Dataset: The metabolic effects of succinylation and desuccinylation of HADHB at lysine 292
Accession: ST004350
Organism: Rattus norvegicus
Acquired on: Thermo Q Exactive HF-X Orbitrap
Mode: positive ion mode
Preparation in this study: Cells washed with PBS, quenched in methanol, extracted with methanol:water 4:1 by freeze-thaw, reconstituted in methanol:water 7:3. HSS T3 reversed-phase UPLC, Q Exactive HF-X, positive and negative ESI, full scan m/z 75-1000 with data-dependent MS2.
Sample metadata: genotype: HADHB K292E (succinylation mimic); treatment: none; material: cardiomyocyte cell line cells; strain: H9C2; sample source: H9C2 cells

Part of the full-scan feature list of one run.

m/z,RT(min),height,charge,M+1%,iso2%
98.9947,1.03,1.3e6,-,-,-
593.1573,1.03,1.2e6,-,-,-
220.1181,1.03,9.7e5,-,-,-
379.3042,1.03,8.0e5,-,-,-
330.0086,1.03,6.7e5,-,-,-
137.0961,1.04,9.9e5,-,-,-
105.0703,1.04,9.7e5,-,-,-
130.1592,1.04,7.0e5,-,-,-
117.1023,1.05,4.2e6,-,-,-
268.1049,1.05,3.0e6,-,-,-
223.0641,1.05,2.9e6,-,-,-
519.1366,1.05,2.6e6,1,54,48
171.1379,1.05,1.5e6,-,-,-
217.1801,1.05,1.3e6,-,-,-
187.0647,1.05,1.0e6,-,-,-
205.0862,1.05,9.5e5,-,-,-
82.0657,1.05,9.4e5,-,-,-
356.0710,1.05,9.0e5,-,-,-
142.1226,1.05,8.6e5,-,-,-
174.1486,1.05,8.3e5,-,-,-
159.0652,1.05,8.2e5,-,-,-
95.0608,1.05,7.8e5,-,-,-
207.1747,1.05,7.2e5,-,-,-
133.0651,1.05,6.4e5,-,-,-
195.0648,1.07,5.5e6,-,-,-
204.1235,1.07,5.1e6,-,-,-
139.1119,1.07,4.8e6,-,-,-
113.0602,1.07,3.3e6,-,-,-
143.0337,1.07,1.7e6,-,-,-
121.1014,1.07,1.2e6,-,-,-
429.0889,1.07,1.1e6,-,-,-
536.1650,1.07,9.9e5,-,-,-
115.0950,1.07,9.4e5,-,-,-
180.1592,1.07,8.4e5,-,-,-
175.0966,1.07,7.3e5,-,-,-
112.0761,1.07,7.1e5,-,-,-
503.1049,1.07,6.9e5,-,-,-
255.2323,1.07,6.3e5,-,-,-
183.0809,1.08,8.5e6,-,-,-
101.0601,1.08,7.6e6,-,-,-
130.0868,1.08,5.9e6,-,-,-
224.1283,1.08,4.5e6,1,11,-
127.0756,1.08,2.7e6,-,-,-
129.1025,1.08,2.6e6,-,-,-
129.1277,1.08,2.5e6,-,-,-
127.1118,1.08,2.2e6,-,-,-
169.1223,1.08,2.1e6,-,-,-
93.0704,1.08,2.0e6,-,-,-
96.0451,1.08,1.4e6,-,-,-
149.0963,1.08,1.2e6,-,-,-
151.0968,1.08,9.8e5,-,-,-
95.0690,1.08,8.5e5,-,-,-
256.2641,1.08,7.8e5,-,-,-
165.0912,1.08,7.6e5,-,-,-
113.0712,1.08,6.1e5,-,-,-
370.3549,1.08,6.1e5,-,-,-
147.1129,1.09,5.1e6,-,-,-
97.0654,1.09,4.6e6,-,-,-
109.1016,1.09,4.6e6,1,13,-
129.0914,1.09,3.8e6,-,-,-
151.1118,1.09,3.3e6,-,-,-
115.0392,1.09,1.7e6,-,-,-
126.0553,1.09,1.5e6,-,-,-
123.1170,1.09,1.4e6,-,-,-
184.0583,1.09,1.4e6,-,-,-
143.0704,1.09,1.1e6,-,-,-
89.5074,1.09,1.1e6,-,-,-
187.1333,1.09,9.8e5,-,-,-
222.1123,1.09,6.8e5,-,-,-
224.0919,1.09,6.6e5,-,-,-
328.0111,1.09,6.4e5,-,-,-
252.9969,1.09,5.9e5,-,-,-
153.1276,1.10,4.7e6,-,-,-
217.0684,1.10,3.7e6,-,-,-
143.1070,1.10,3.5e6,-,-,-
125.0962,1.10,2.6e6,-,-,-
355.0705,1.10,2.4e6,-,-,-
90.0918,1.10,1.8e6,-,-,-
161.0805,1.10,1.8e6,-,-,-
317.0005,1.10,1.7e6,-,-,-
135.1171,1.10,1.5e6,-,-,-
167.1065,1.10,1.4e6,-,-,-
152.0162,1.10,1.4e6,-,-,-
299.0617,1.10,1.3e6,-,-,-
76.0650,1.10,1.3e6,-,-,-
123.0808,1.10,1.2e6,-,-,-
195.1228,1.10,1.0e6,-,-,-
610.1865,1.10,9.1e5,-,-,-
139.0502,1.10,7.4e5,-,-,-
149.0594,1.10,7.4e5,-,-,-
127.0394,1.12,8.6e6,-,-,-
196.9609,1.12,6.3e6,-,-,-
79.0217,1.12,6.2e6,-,-,-
445.1206,1.12,5.4e6,-,-,-
110.0603,1.12,3.0e6,-,-,-
99.0444,1.12,2.9e6,-,-,-
155.1068,1.12,2.8e6,-,-,-
107.0858,1.12,2.5e6,-,-,-
116.0109,1.12,2.3e6,-,-,-
197.0408,1.12,2.3e6,-,-,-
369.3514,1.12,2.0e6,-,-,-
335.2781,1.12,2.0e6,-,-,-
181.0492,1.12,1.7e6,-,-,-
392.9946,1.12,1.6e6,-,-,-
133.0859,1.12,1.2e6,-,-,-
181.0712,1.12,8.4e5,-,-,-
291.9070,1.12,7.2e5,-,-,-
115.0756,1.13,6.9e6,-,-,-
145.0499,1.13,6.5e6,-,-,-
81.0704,1.13,3.4e6,-,-,-
371.1009,1.13,3.2e6,-,-,-
85.0289,1.13,2.2e6,-,-,-
157.1223,1.13,2.1e6,-,-,-
145.1223,1.13,1.5e6,-,-,-
229.9075,1.13,1.2e6,-,-,-
635.1425,1.14,8.2e6,-,-,-
104.0534,1.14,5.7e6,-,-,-
241.0235,1.14,4.8e6,-,-,-
352.0554,1.14,4.6e6,-,-,-
215.0164,1.14,4.3e6,-,-,-
366.7213,1.14,4.1e6,-,-,-
99.0808,1.14,4.0e6,-,-,-
212.0433,1.14,3.3e6,-,-,-
446.1202,1.14,2.8e6,-,-,-
83.0497,1.14,2.4e6,-,-,-
111.0920,1.14,1.7e6,-,-,-
124.0395,1.15,7.6e6,-,-,-
84.0449,1.15,7.4e6,-,-,-
121.0650,1.15,5.6e6,-,-,-
201.0524,1.15,5.0e6,-,-,-
179.0484,1.15,4.7e6,-,-,-
90.0458,1.15,4.3e6,-,-,-
152.0707,1.15,3.8e6,-,-,-
686.0951,1.15,3.7e6,-,-,-
214.0865,1.15,3.6e6,-,-,-
293.6927,1.15,3.4e6,-,-,-
109.0651,1.15,3.2e6,-,-,-
426.9918,1.15,3.0e6,-,-,-
294.2281,1.15,2.7e6,-,-,-
630.0684,1.15,2.2e6,-,-,-
191.0483,1.17,4.5e6,-,-,-
137.0598,1.17,3.4e6,-,-,-
244.8163,1.17,3.2e6,-,-,-
231.0849,1.17,3.0e6,-,-,-
77.0214,1.17,2.7e6,-,-,-
118.0652,1.18,6.1e6,-,-,-
166.0666,1.18,6.0e6,-,-,-
191.1105,1.18,3.5e6,-,-,-
96.0374,1.18,3.3e6,-,-,-
308.5838,1.18,3.1e6,-,-,-
144.0657,1.18,2.5e6,-,-,-
113.0964,1.18,1.5e6,-,-,-
444.0321,1.19,2.8e6,-,-,-
291.2523,1.19,2.7e6,-,-,-
133.0991,1.20,6.2e6,-,-,-
301.2710,1.20,3.7e6,-,-,-
113.0351,1.20,3.6e6,-,-,-
96.0423,1.20,2.5e6,-,-,-
85.0654,1.20,1.9e6,-,-,-
262.9061,1.22,4.3e6,-,-,-
219.1418,1.22,4.2e6,-,-,-
137.1324,1.22,3.7e6,-,-,-
94.1379,1.22,1.9e6,-,-,-
134.1063,1.23,4.9e6,-,-,-
164.9302,1.23,2.4e6,-,-,-
180.1723,1.23,1.9e6,-,-,-
88.0400,1.24,4.5e6,-,-,-
131.1179,1.25,3.4e6,-,-,-
85.0766,1.25,2.9e6,-,-,-
519.1371,1.25,2.2e6,-,-,-
157.1223,1.25,1.7e6,-,-,-
139.1221,1.25,1.5e6,-,-,-
253.9505,1.27,3.1e6,-,-,-
129.0548,1.27,2.8e6,-,-,-
291.9071,1.27,2.0e6,-,-,-
75.0571,1.27,1.0e6,-,-,-
163.1411,1.27,9.2e5,-,-,-
332.5626,1.28,3.7e6,-,-,-
172.9567,1.28,3.3e6,-,-,-
294.1553,1.28,3.2e6,-,-,-
112.1126,1.28,2.8e6,-,-,-
310.0873,1.28,2.2e6,-,-,-
142.0263,1.28,1.7e6,-,-,-
251.0003,1.28,1.3e6,-,-,-
198.0975,1.28,1.2e6,-,-,-
174.9537,1.28,1.1e6,-,-,-
109.0765,1.28,1.0e6,-,-,-
149.0164,1.28,8.9e5,-,-,-
405.0095,1.29,2.5e6,-,-,-
115.0868,1.29,9.7e5,-,-,-
620.9343,1.30,5.7e6,-,-,-
129.1277,1.30,2.6e6,-,-,-
169.1224,1.30,1.7e6,-,-,-
299.5111,1.30,1.3e6,-,-,-
193.1087,1.30,1.1e6,-,-,-
311.6738,1.30,1.0e6,-,-,-
131.0535,1.30,8.3e5,-,-,-
196.0686,1.30,6.6e5,-,-,-
283.1647,1.32,4.6e6,2,29,-
189.1126,1.32,2.3e6,-,-,-
364.1173,1.32,2.3e6,-,-,-
208.1190,1.32,1.6e6,-,-,-
145.1222,1.32,1.4e6,-,-,-
597.9078,1.32,9.8e5,-,-,-
135.0028,1.32,8.6e5,-,-,-
159.0652,1.32,7.8e5,-,-,-
106.0656,1.32,7.4e5,-,-,-
137.0711,1.32,6.9e5,-,-,-
149.0308,1.32,6.7e5,-,-,-
245.0774,1.32,6.3e5,-,-,-
200.1729,1.32,6.3e5,-,-,-
248.0322,1.33,4.6e6,-,-,-
203.1394,1.33,1.7e6,-,-,-
306.1513,1.33,1.4e6,-,-,-
154.0846,1.33,1.4e6,-,-,-
164.1268,1.33,1.3e6,-,-,-
229.0990,1.33,1.2e6,-,-,-
429.0887,1.33,1.0e6,-,-,-
142.9384,1.33,1.0e6,-,-,-
237.9785,1.33,8.6e5,-,-,-
221.1532,1.33,7.0e5,-,-,-
288.6790,1.34,5.9e6,2,36,-
645.1300,1.34,3.4e6,1,37,-
183.1100,1.34,1.9e6,-,-,-
314.0919,1.34,1.9e6,-,-,-
219.1745,1.34,1.3e6,-,-,-
454.1826,1.34,9.9e5,-,-,-
85.0847,1.34,9.8e5,-,-,-
262.1640,1.34,8.9e5,-,-,-
242.1000,1.34,7.9e5,-,-,-
98.9771,1.34,7.4e5,-,-,-
86.0605,1.35,8.3e6,-,-,-
250.1531,1.35,2.6e6,-,-,-
260.1682,1.35,1.8e6,-,-,-
369.3517,1.35,1.5e6,-,-,-
371.1008,1.35,1.4e6,-,-,-
80.9485,1.35,1.3e6,-,-,-
266.7930,1.35,9.5e5,-,-,-
214.0248,1.35,9.2e5,-,-,-
256.2638,1.35,9.1e5,-,-,-
225.1176,1.35,8.7e5,-,-,-
139.0505,1.35,8.7e5,-,-,-
127.0504,1.35,6.5e5,-,-,-
226.1231,1.37,8.5e6,-,-,-
271.0915,1.37,3.5e6,-,-,-
220.1181,1.37,3.1e6,-,-,-
300.6771,1.37,3.1e6,2,43,-
208.1125,1.37,2.5e6,-,-,-
452.2504,1.37,2.0e6,-,-,-
381.2143,1.37,1.3e6,-,-,-
253.1181,1.37,1.3e6,-,-,-
155.0402,1.37,1.0e6,-,-,-
75.0568,1.37,8.6e5,-,-,-
201.0734,1.37,6.4e5,-,-,-
189.1236,1.38,4.5e6,-,-,-
219.1334,1.38,2.4e6,-,-,-
96.0451,1.38,1.2e6,-,-,-
332.9342,1.38,1.1e6,-,-,-
593.2503,1.38,1.1e6,-,-,-
317.1154,1.38,8.1e5,-,-,-
144.1019,1.38,7.0e5,-,-,-
176.0376,1.39,6.5e6,-,-,-
221.0923,1.39,4.0e6,-,-,-
126.0219,1.39,2.1e6,-,-,-
203.0818,1.39,1.7e6,-,-,-
97.0291,1.39,1.7e6,-,-,-
237.6377,1.39,1.2e6,-,-,-
188.1642,1.39,7.2e5,-,-,-
275.9338,1.39,6.2e5,-,-,-
98.0606,1.40,1.3e6,-,-,-
137.6102,1.40,1.3e6,-,-,-
201.6390,1.40,1.1e6,-,-,-
161.0960,1.40,1.1e6,-,-,-
251.1503,1.40,7.9e5,-,-,-
211.1328,1.40,7.8e5,-,-,-
197.0790,1.40,7.6e5,-,-,-
359.6955,1.40,6.5e5,-,-,-
209.1534,1.40,5.9e5,-,-,-
218.9848,1.42,1.9e6,-,-,-
100.9888,1.42,9.6e5,-,-,-
98.0971,1.42,9.0e5,-,-,-
340.0636,1.42,8.5e5,-,-,-
228.1291,1.42,8.1e5,-,-,-
684.1982,1.42,6.9e5,-,-,-
756.8660,1.42,6.4e5,-,-,-
429.6839,1.43,9.4e5,-,-,-
270.9335,1.43,7.4e5,-,-,-
233.1160,1.43,7.2e5,-,-,-
447.3464,1.43,7.0e5,-,-,-
98.9771,1.43,6.9e5,-,-,-
113.0713,1.43,6.1e5,-,-,-
530.2441,1.44,1.8e6,-,-,-
168.1233,1.44,1.7e6,-,-,-
109.0227,1.44,1.5e6,-,-,-
97.0403,1.44,8.4e5,-,-,-
231.0835,1.44,6.6e5,-,-,-
172.1697,1.44,5.9e5,-,-,-
162.0583,1.45,8.3e6,-,-,-
151.0969,1.45,4.1e6,-,-,-
286.7911,1.45,3.9e6,3,49,-
114.0554,1.45,2.0e6,-,-,-
139.4970,1.45,8.7e5,-,-,-
183.1381,1.45,6.9e5,-,-,-
223.0963,1.45,6.2e5,-,-,-
117.0744,1.45,6.2e5,-,-,-
167.9985,1.45,6.2e5,-,-,-
128.0710,1.47,1.9e6,-,-,-
195.1380,1.47,7.1e5,-,-,-
131.5338,1.47,6.1e5,-,-,-
205.0643,1.48,4.8e6,-,-,-
529.9816,1.48,1.1e6,-,-,-
294.9775,1.48,8.5e5,-,-,-
389.1304,1.49,1.3e6,-,-,-
161.0190,1.49,8.9e5,-,-,-
90.0748,1.49,7.0e5,-,-,-
234.9570,1.50,4.3e6,-,-,-
213.9827,1.50,1.1e6,-,-,-
86.0605,1.53,3.7e6,-,-,-
247.1289,1.53,9.0e5,-,-,-
163.1233,1.53,9.0e5,-,-,-
183.1011,1.53,8.5e5,-,-,-
207.6392,1.53,8.1e5,-,-,-
233.1499,1.54,1.3e6,-,-,-
251.0472,1.54,8.1e5,-,-,-
215.6422,1.54,8.0e5,-,-,-
91.5053,1.54,7.2e5,-,-,-
191.1047,1.54,6.2e5,-,-,-
274.0918,1.54,6.1e5,-,-,-
113.9639,1.55,4.3e6,-,-,-
85.0765,1.55,3.4e6,-,-,-
101.0716,1.55,1.5e6,-,-,-
171.1008,1.55,1.5e6,-,-,-
608.0885,1.55,8.3e5,-,-,-
136.9403,1.55,6.6e5,-,-,-
149.0452,1.55,6.4e5,-,-,-
116.0531,1.57,4.4e6,-,-,-
173.9847,1.57,3.9e6,-,-,-
127.1118,1.57,2.2e6,-,-,-
161.0807,1.57,1.2e6,-,-,-
115.0504,1.57,9.8e5,-,-,-
684.1982,1.57,9.2e5,-,-,-
137.0962,1.57,8.3e5,-,-,-
75.0576,1.57,7.0e5,-,-,-
249.1263,1.57,6.7e5,-,-,-
462.1468,1.57,6.1e5,-,-,-
90.5266,1.58,6.7e6,-,-,-
85.0892,1.58,4.8e6,-,-,-
378.1331,1.58,2.8e6,-,-,-
144.0239,1.58,1.2e6,-,-,-
187.0647,1.58,1.1e6,-,-,-
338.3411,1.58,9.1e5,-,-,-
136.1123,1.58,8.6e5,-,-,-
167.0555,1.58,8.1e5,-,-,-
165.0910,1.58,7.1e5,-,-,-
130.1593,1.58,7.0e5,-,-,-
190.0715,1.58,6.5e5,-,-,-
168.0656,1.58,5.9e5,-,-,-
183.0808,1.59,7.6e6,-,-,-
125.0961,1.59,2.4e6,-,-,-
166.0736,1.59,1.6e6,-,-,-
138.0550,1.59,1.4e6,-,-,-
135.1171,1.59,1.1e6,-,-,-
113.0171,1.59,1.0e6,-,-,-
215.1639,1.59,9.5e5,-,-,-
629.9410,1.59,8.2e5,-,-,-
252.9971,1.59,7.5e5,-,-,-
104.0427,1.59,6.8e5,-,-,-
163.0753,1.59,6.6e5,-,-,-
186.1181,1.60,2.1e6,-,-,-
164.0298,1.60,9.2e5,-,-,-
612.1817,1.60,8.5e5,-,-,-
116.5243,1.60,8.1e5,-,-,-
206.9918,1.60,8.1e5,-,-,-
237.1469,1.60,6.8e5,-,-,-
223.0963,1.62,6.6e5,-,-,-
309.2045,1.62,6.6e5,-,-,-
110.0255,1.62,5.9e5,-,-,-
90.0918,1.63,2.3e6,-,-,-
102.6173,1.63,1.6e6,-,-,-
391.2848,1.63,1.0e6,-,-,-
204.0449,1.63,8.9e5,-,-,-
357.2605,1.63,6.7e5,-,-,-
199.9990,1.63,6.1e5,-,-,-
164.0740,1.64,5.6e6,-,-,-
84.0448,1.64,4.1e6,-,-,-
146.0195,1.64,1.0e6,-,-,-
123.0404,1.64,9.3e5,-,-,-
85.0513,1.64,7.8e5,-,-,-
85.5909,1.64,6.3e5,-,-,-
447.1180,1.65,7.8e5,-,-,-
99.0558,1.65,7.4e5,-,-,-
269.2106,1.65,6.4e5,-,-,-
183.1382,1.65,6.0e5,-,-,-
208.0053,1.67,2.7e6,-,-,-
224.0401,1.67,8.1e5,-,-,-
113.0713,1.67,7.6e5,-,-,-
93.6023,1.68,4.5e6,-,-,-
181.9929,1.68,2.2e6,-,-,-
165.0512,1.68,2.0e6,-,-,-
99.5317,1.68,1.4e6,-,-,-
